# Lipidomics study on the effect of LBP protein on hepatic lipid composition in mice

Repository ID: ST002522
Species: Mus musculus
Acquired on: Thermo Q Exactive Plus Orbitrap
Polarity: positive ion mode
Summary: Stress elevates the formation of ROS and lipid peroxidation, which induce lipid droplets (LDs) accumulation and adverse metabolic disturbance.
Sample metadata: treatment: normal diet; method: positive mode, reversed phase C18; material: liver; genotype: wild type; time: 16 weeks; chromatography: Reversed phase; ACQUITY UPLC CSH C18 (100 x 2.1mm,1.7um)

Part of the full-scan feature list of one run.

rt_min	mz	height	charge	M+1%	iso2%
8.69	948.5019	6.1e5	1	48	-
8.69	958.5124	6.1e5	-	-	-
8.69	926.5224	5.9e5	1	76	-
8.69	864.6257	4.7e5	-	-	-
8.69	859.5375	3.8e5	-	-	-
8.69	207.1409	2.9e5	-	-	-
8.69	311.2590	2.2e5	-	-	-
8.69	482.4065	2.2e5	-	-	-
8.69	798.5319	2.2e5	-	-	-
8.69	316.2855	1.9e5	-	-	-
8.71	817.5607	1.0e6	2	108	-
8.71	890.5242	8.2e5	1	72	-
8.71	913.5297	7.6e5	1	57	-
8.71	911.5682	5.7e5	-	-	-
8.71	207.1354	5.4e5	-	-	-
8.71	780.5568	4.7e5	1	58	-
8.71	974.4861	4.5e5	-	-	-
8.71	906.4982	4.4e5	-	-	-
8.71	912.5203	3.0e5	-	-	-
8.71	258.0986	2.7e5	-	-	-
8.71	1026.4993	2.6e5	-	-	-
8.71	228.1060	2.2e5	-	-	-
8.71	300.2622	2.1e5	-	-	-
8.71	237.1856	2.1e5	-	-	-
8.74	933.5501	8.6e5	-	-	-
8.74	714.5094	4.6e5	1	62	-
8.74	601.5222	3.5e5	-	-	-
8.74	762.5071	3.4e5	-	-	-
8.74	327.0090	3.2e5	-	-	-
8.74	314.2695	2.6e5	-	-	-
8.74	878.5791	2.4e5	-	-	-
8.74	330.2647	2.2e5	-	-	-
8.74	249.1859	2.2e5	-	-	-
8.74	301.1419	2.0e5	-	-	-
8.74	235.1700	2.0e5	-	-	-
8.76	860.5431	2.3e5	-	-	-
8.78	379.3553	5.0e5	-	-	-
8.78	286.2385	2.5e5	-	-	-
8.80	870.5438	1.0e6	1	51	22
8.80	922.5575	7.3e5	1	55	-
8.80	208.1437	5.6e5	-	-	-
8.80	208.1498	3.2e5	-	-	-
8.80	208.3947	2.8e5	-	-	-
8.80	413.2677	1.7e5	-	-	-
8.80	223.1700	1.4e5	-	-	-
8.80	265.1807	1.1e5	-	-	-
8.80	281.2119	1.0e5	-	-	-
8.80	257.1755	9.9e4	-	-	-
8.82	787.5312	2.5e5	1	71	-
8.82	220.9354	2.4e5	-	-	-
8.82	790.5367	2.2e5	-	-	-
8.82	371.3166	1.8e5	-	-	-
8.82	208.4005	1.6e5	-	-	-
8.82	241.1442	1.4e5	-	-	-
8.82	328.3220	1.3e5	-	-	-
8.82	798.5287	1.3e5	-	-	-
8.82	284.2955	1.1e5	-	-	-
8.82	270.2151	1.1e5	-	-	-
8.82	474.3805	1.1e5	-	-	-
8.82	219.2114	9.3e4	-	-	-
8.82	299.2227	9.2e4	-	-	-
8.82	516.4277	6.8e4	-	-	-
8.82	251.2376	6.6e4	-	-	-
8.82	307.2273	6.6e4	-	-	-
8.82	221.1181	6.2e4	-	-	-
8.82	207.1751	6.0e4	-	-	-
8.82	312.2259	5.7e4	-	-	-
8.85	793.5515	7.9e5	-	-	-
8.85	904.5931	4.8e5	-	-	-
8.85	728.5228	4.1e5	-	-	-
8.85	226.9523	3.3e5	-	-	-
8.85	742.5348	3.3e5	1	34	-
8.85	792.5935	3.2e5	-	-	-
8.85	686.2054	2.5e5	1	51	-
8.85	784.5164	2.1e5	1	62	-
8.85	329.0059	1.8e5	-	-	-
8.85	810.5318	1.5e5	-	-	-
8.85	269.2483	1.4e5	-	-	-
8.85	447.3490	1.0e5	-	-	-
8.85	460.3652	9.6e4	-	-	-
8.85	330.3009	8.4e4	-	-	-
8.85	496.4222	8.4e4	-	-	-
8.85	512.5054	8.3e4	-	-	-
8.85	327.2175	8.0e4	-	-	-
8.85	269.1755	6.8e4	-	-	-
8.87	752.5258	6.0e5	1	65	-
8.87	776.5819	1.9e5	-	-	-
8.87	812.5452	1.8e5	-	-	-
8.87	584.5630	1.7e5	-	-	-
8.87	462.1483	1.6e5	-	-	-
8.87	213.1128	1.5e5	-	-	-
8.87	386.3796	1.5e5	-	-	-
8.87	662.5036	1.4e5	-	-	-
8.87	209.3843	1.4e5	-	-	-
8.87	546.4902	1.3e5	-	-	-
8.87	236.1683	1.0e5	-	-	-
8.87	243.1600	9.8e4	-	-	-
8.87	243.1235	8.7e4	-	-	-
8.87	249.2221	8.4e4	-	-	-
8.87	225.1493	7.5e4	-	-	-
8.87	316.2493	7.4e4	-	-	-
8.87	263.2014	7.1e4	-	-	-
8.87	437.3473	6.6e4	-	-	-
8.87	294.2156	6.6e4	-	-	-
8.89	792.5557	7.4e5	-	-	-
8.89	876.8024	3.8e5	1	55	-
8.89	902.4921	3.7e5	1	47	-
8.89	874.4950	3.7e5	1	46	-
8.89	852.8041	3.7e5	1	61	-
8.89	880.8339	2.1e5	1	56	-
8.89	304.8956	2.0e5	-	-	-
8.89	904.8359	1.9e5	-	-	-
8.89	978.4770	1.6e5	-	-	-
8.89	881.7584	1.5e5	1	84	-
8.89	912.4483	1.4e5	-	-	-
8.89	902.8172	1.3e5	-	-	-
8.89	464.3751	1.3e5	-	-	-
8.89	970.4811	1.2e5	-	-	-
8.89	209.1393	1.2e5	-	-	-
8.89	291.0709	1.0e5	-	-	-
8.89	253.1805	9.8e4	-	-	-
8.89	295.9575	9.7e4	-	-	-
8.89	329.2698	8.5e4	-	-	-
8.89	964.4672	8.3e4	-	-	-
8.89	287.2224	7.1e4	-	-	-
8.89	325.2382	6.6e4	-	-	-
8.89	265.2534	6.4e4	-	-	-
8.92	880.5108	1.1e6	1	56	23
8.92	577.5211	4.1e5	1	39	-
8.92	896.4774	2.9e5	1	47	-
8.92	890.4674	1.5e5	-	-	-
8.92	245.2272	1.3e5	-	-	-
8.92	814.5352	1.1e5	-	-	-
8.92	445.1214	9.1e4	-	-	-
8.94	410.4372	1.8e5	-	-	-
8.94	424.8981	9.0e4	-	-	-
8.94	278.8941	8.5e4	-	-	-
8.94	350.8934	6.8e4	-	-	-
8.96	758.2243	1.2e5	-	-	-
8.99	872.5402	7.3e5	-	-	-
8.99	685.2074	3.4e5	-	-	-
9.01	841.6232	1.0e6	-	-	-
9.03	1774.1264	9.9e5	-	-	-
9.03	226.1449	9.5e5	-	-	-
9.03	623.5051	8.5e5	-	-	-
9.03	796.5883	5.3e5	-	-	-
9.03	279.0944	3.8e5	-	-	-
9.05	925.5150	9.7e5	1	70	-
9.05	1791.1539	8.4e5	-	-	-
9.05	1692.1187	7.0e5	-	-	-
9.05	805.0565	5.9e5	-	-	-
9.05	226.1509	5.9e5	-	-	-
9.05	300.1454	4.6e5	-	-	-
9.09	202.1438	8.6e5	-	-	-
9.09	926.2714	7.7e5	-	-	-
9.09	202.1497	5.9e5	-	-	-
9.09	202.4002	3.4e5	-	-	-
9.11	821.5911	9.3e5	-	-	-
9.11	924.2733	9.1e5	-	-	-
9.11	202.3947	4.3e5	-	-	-
9.11	365.1066	3.0e5	-	-	-
9.14	267.1964	3.5e5	-	-	-
9.14	502.4120	2.4e5	-	-	-
9.18	749.5363	9.4e5	-	-	-
9.18	277.2170	5.0e5	-	-	-
9.18	253.2171	2.9e5	-	-	-
9.18	293.2120	2.8e5	-	-	-
9.18	488.3967	2.0e5	-	-	-
9.20	858.4965	7.5e5	-	-	-
9.20	817.6218	7.5e5	-	-	-
9.20	799.5358	5.1e5	-	-	-
9.23	777.5451	8.4e5	-	-	-
9.23	878.5223	6.3e5	-	-	-
9.23	261.2222	4.0e5	-	-	-
9.24	811.5397	8.9e5	-	-	-
9.24	398.7631	8.3e5	-	-	-
9.27	900.5033	6.9e5	-	-	-
9.29	916.5287	5.0e5	-	-	-
9.33	1525.1055	5.4e5	-	-	-
9.33	727.5741	4.3e5	-	-	-
9.33	722.5572	3.8e5	-	-	-
9.33	419.3173	3.5e5	-	-	-
9.33	842.6429	3.1e5	-	-	-
9.33	201.6395	2.8e5	-	-	-
9.33	253.2172	2.4e5	-	-	-
9.35	843.6363	5.0e5	-	-	-
9.35	599.5063	4.7e5	-	-	-
9.35	891.5475	4.0e5	-	-	-
9.35	846.4592	3.3e5	-	-	-
9.35	841.6449	3.3e5	-	-	-
9.35	730.5440	2.5e5	-	-	-
9.35	733.5603	2.4e5	-	-	-
9.35	518.4076	2.0e5	-	-	-
9.38	1194.8235	7.5e5	1	68	-
9.38	778.4795	5.5e5	1	45	-
9.38	852.4766	4.4e5	-	-	-
9.38	1222.8485	2.9e5	-	-	-
9.38	436.3436	2.0e5	-	-	-
9.38	210.1345	1.2e5	-	-	-
9.40	792.5933	8.5e5	1	56	-
9.40	1507.0602	2.9e5	-	-	-
9.40	281.2121	1.3e5	-	-	-
9.42	430.3817	3.9e5	1	42	-
9.42	526.4337	1.3e5	-	-	-
9.42	227.2015	1.1e5	-	-	-
9.42	271.1914	8.1e4	-	-	-
9.42	202.1082	7.4e4	-	-	-
9.44	878.4912	4.8e5	1	51	-
9.44	872.4753	3.3e5	-	-	-
9.44	1554.0573	2.2e5	-	-	-
9.44	867.6641	2.1e5	-	-	-
9.44	946.4792	1.8e5	1	69	-
9.44	429.3743	1.6e5	-	-	-
9.44	908.4728	1.5e5	-	-	-
9.44	930.4541	1.4e5	-	-	-
9.44	868.4642	1.2e5	-	-	-
9.44	344.2292	8.1e4	-	-	-
9.44	370.2964	7.3e4	-	-	-
9.44	344.2807	5.6e4	-	-	-
9.44	272.1502	5.4e4	-	-	-
9.46	818.6092	7.4e5	1	55	-
9.46	1532.0716	3.7e5	-	-	-
9.46	804.4942	3.3e5	-	-	-
9.46	365.1067	3.1e5	-	-	-
9.46	625.5227	2.4e5	-	-	-
9.46	850.4953	2.3e5	1	51	-
9.46	888.4484	2.1e5	-	-	-
9.46	940.4639	1.6e5	-	-	-
9.46	237.2223	1.2e5	-	-	-
9.46	232.1169	1.1e5	-	-	-
9.46	341.2335	9.4e4	-	-	-
9.46	464.3757	8.3e4	-	-	-
9.46	243.1601	8.3e4	-	-	-
9.46	540.5378	7.6e4	-	-	-
9.46	223.0973	5.2e4	-	-	-
9.49	846.5441	4.6e5	1	49	-
9.49	934.6407	4.4e5	1	47	-
9.49	930.6099	4.0e5	1	59	-
9.49	717.5929	3.7e5	1	47	-
9.49	480.5521	3.0e5	-	-	-
9.49	653.5543	1.8e5	-	-	-
9.49	256.2644	1.8e5	-	-	-
9.49	857.7596	1.4e5	-	-	-
9.49	223.1702	1.2e5	-	-	-
9.49	881.8381	1.2e5	-	-	-
9.49	424.4528	1.2e5	-	-	-
9.49	219.1753	1.1e5	-	-	-
9.49	217.1960	1.1e5	-	-	-
9.49	905.8380	1.0e5	-	-	-
9.49	257.1757	9.9e4	-	-	-
9.49	304.2492	7.6e4	-	-	-
9.49	328.2488	7.3e4	-	-	-
9.49	427.3799	6.3e4	-	-	-
9.49	614.1829	6.3e4	-	-	-
9.51	933.5477	8.7e5	1	46	22
9.51	836.6057	4.3e5	1	45	-
9.51	927.5311	3.3e5	1	67	-
9.51	898.5578	2.2e5	1	48	-
9.51	265.2173	1.4e5	-	-	-
9.51	819.0723	1.4e5	-	-	-
9.51	231.1237	1.3e5	-	-	-
9.51	852.6159	1.3e5	-	-	-
9.51	952.5002	9.5e4	-	-	-
9.51	202.1495	9.4e4	-	-	-
9.51	539.1663	9.1e4	-	-	-
9.51	264.2413	9.0e4	-	-	-
9.51	312.2261	7.3e4	-	-	-
9.51	337.2748	7.1e4	-	-	-
9.53	807.0719	5.1e5	-	-	-
9.53	876.8035	4.1e5	1	56	-
9.53	661.4831	3.5e5	-	-	-
9.53	864.5272	2.8e5	-	-	-
9.53	656.5276	2.8e5	-	-	-
9.53	891.5461	2.5e5	-	-	-
9.53	874.7886	2.3e5	1	80	-
9.53	868.5388	2.1e5	1	63	-
9.53	942.5459	1.8e5	1	91	-
9.53	411.7712	1.4e5	-	-	-
9.53	850.7882	1.4e5	-	-	-
9.53	926.5199	1.4e5	-	-	-
9.53	283.2279	1.3e5	-	-	-
9.53	677.4578	1.1e5	-	-	-
9.53	233.2273	9.3e4	-	-	-
9.53	516.3921	8.7e4	-	-	-
9.53	253.1442	6.3e4	-	-	-
9.55	766.5778	1.0e6	1	55	-
9.55	843.6369	4.0e5	-	-	-
9.55	296.2313	2.1e5	-	-	-
9.55	392.2892	1.8e5	-	-	-
9.55	936.5272	1.3e5	-	-	-
9.55	329.2335	1.0e5	-	-	-
9.55	287.2227	8.8e4	-	-	-
9.55	614.4870	8.6e4	-	-	-
9.55	890.5385	8.6e4	-	-	-
9.55	492.5525	7.5e4	-	-	-
9.55	272.2312	7.5e4	-	-	-
9.55	383.3182	7.4e4	-	-	-
9.55	207.1752	7.3e4	-	-	-
9.55	229.1083	7.2e4	-	-	-
9.55	546.4027	7.1e4	-	-	-
9.55	298.2752	7.0e4	-	-	-
9.55	302.3064	5.7e4	-	-	-
9.58	770.5125	4.4e5	1	45	-
9.58	828.4774	3.7e5	1	43	-
9.58	575.5052	3.7e5	-	-	-
9.58	754.4791	2.7e5	-	-	-
9.58	856.5854	2.5e5	1	49	-
9.58	817.6464	2.5e5	-	-	-
9.58	822.4614	2.4e5	-	-	-
9.58	611.4676	2.1e5	-	-	-
9.58	838.4327	1.5e5	-	-	-
9.58	770.5617	1.5e5	-	-	-
9.58	896.4651	1.3e5	-	-	-
9.58	890.4487	1.2e5	-	-	-
9.58	858.4571	1.2e5	-	-	-
9.58	792.4947	1.2e5	-	-	-
9.58	606.5123	1.2e5	-	-	-
9.58	259.1550	1.1e5	-	-	-
9.58	219.2116	9.5e4	-	-	-
9.58	692.5623	8.8e4	-	-	-
9.58	540.4495	8.2e4	-	-	-
9.58	818.4487	8.0e4	-	-	-
9.58	221.1910	8.0e4	-	-	-
9.58	290.2700	7.9e4	-	-	-
9.60	792.5555	3.9e5	-	-	-
9.60	918.6101	3.4e5	-	-	-
9.60	923.5652	2.5e5	-	-	-
9.60	641.5537	2.2e5	-	-	-
9.60	901.5798	1.8e5	-	-	-
9.60	793.5973	7.4e4	-	-	-
9.60	228.2696	6.6e4	-	-	-
9.62	818.5706	7.8e5	1	51	-
9.62	778.5412	7.7e5	1	50	-
9.62	1454.8772	3.8e5	1	80	35
9.62	1476.8593	3.1e5	1	79	42
9.62	760.9169	1.7e5	2	62	-
9.62	900.5725	1.7e5	-	-	-
9.62	800.5232	1.5e5	-	-	-
9.62	202.6478	9.5e4	-	-	-
9.62	350.2555	8.4e4	-	-	-
9.62	237.1495	8.2e4	-	-	-
9.65	794.5696	5.4e5	1	51	-
9.65	1428.8631	2.6e5	1	97	-
9.65	295.9577	1.1e5	-	-	-
9.65	747.9101	1.0e5	2	87	-
9.65	885.7896	9.2e4	-	-	-
9.65	886.5575	9.2e4	-	-	-
9.65	897.7336	8.4e4	-	-	-
9.65	613.5630	6.3e4	-	-	-
9.65	312.2544	5.1e4	-	-	-
9.67	774.5469	4.5e5	1	52	19
9.67	822.6044	3.6e5	1	55	-
9.67	838.5625	3.2e5	1	44	-
9.67	854.4928	2.7e5	1	62	-
9.67	1450.8455	2.5e5	1	81	-
9.67	881.7603	2.0e5	-	-	-
9.67	848.4765	1.6e5	1	57	-
9.67	780.4950	1.5e5	-	-	-
9.67	796.5315	1.4e5	-	-	-
9.67	879.7440	1.4e5	-	-	-
9.67	864.4488	1.2e5	-	-	-
9.67	922.4801	1.1e5	1	76	-
9.67	860.5435	1.0e5	1	56	-
9.67	601.5230	9.9e4	-	-	-
9.67	884.4721	9.9e4	-	-	-
9.67	916.4630	9.0e4	-	-	-
9.67	843.6625	7.9e4	-	-	-
9.67	802.4806	7.6e4	-	-	-
9.67	343.1552	7.5e4	-	-	-
9.69	814.5636	6.9e5	1	54	12
9.69	858.5287	1.4e5	1	48	-
9.69	880.5082	6.2e4	-	-	-
9.69	540.5377	5.9e4	-	-	-
9.69	600.5228	5.0e4	-	-	-
9.72	480.5525	8.0e5	1	35	-
9.72	711.4996	4.2e5	1	43	-
9.72	706.5445	2.3e5	-	-	-
9.72	220.9356	2.1e5	-	-	-
9.72	727.4737	2.0e5	-	-	-
9.72	718.5781	1.1e5	-	-	-
9.72	546.4895	7.7e4	-	-	-
9.72	584.4762	5.6e4	-	-	-
9.72	733.5593	5.0e4	-	-	-
9.72	430.9160	5.0e4	-	-	-
9.74	288.9231	5.1e5	-	-	-
9.74	226.9525	3.6e5	-	-	-
9.74	304.8958	1.9e5	-	-	-
9.74	278.8943	7.5e4	-	-	-
9.74	216.9238	7.5e4	-	-	-
9.74	294.8796	6.1e4	-	-	-
9.74	418.8818	5.0e4	-	-	-
9.76	661.4841	3.2e5	-	-	-
9.76	750.5462	3.0e5	1	47	-
9.76	790.5766	2.8e5	1	47	-
9.76	656.5286	1.9e5	1	42	-
9.76	677.4581	1.5e5	-	-	-
9.76	1480.8937	8.9e4	1	82	-
9.76	1502.8786	7.2e4	1	94	-
9.76	366.2000	6.5e4	-	-	-
9.78	788.5220	6.3e5	1	49	-
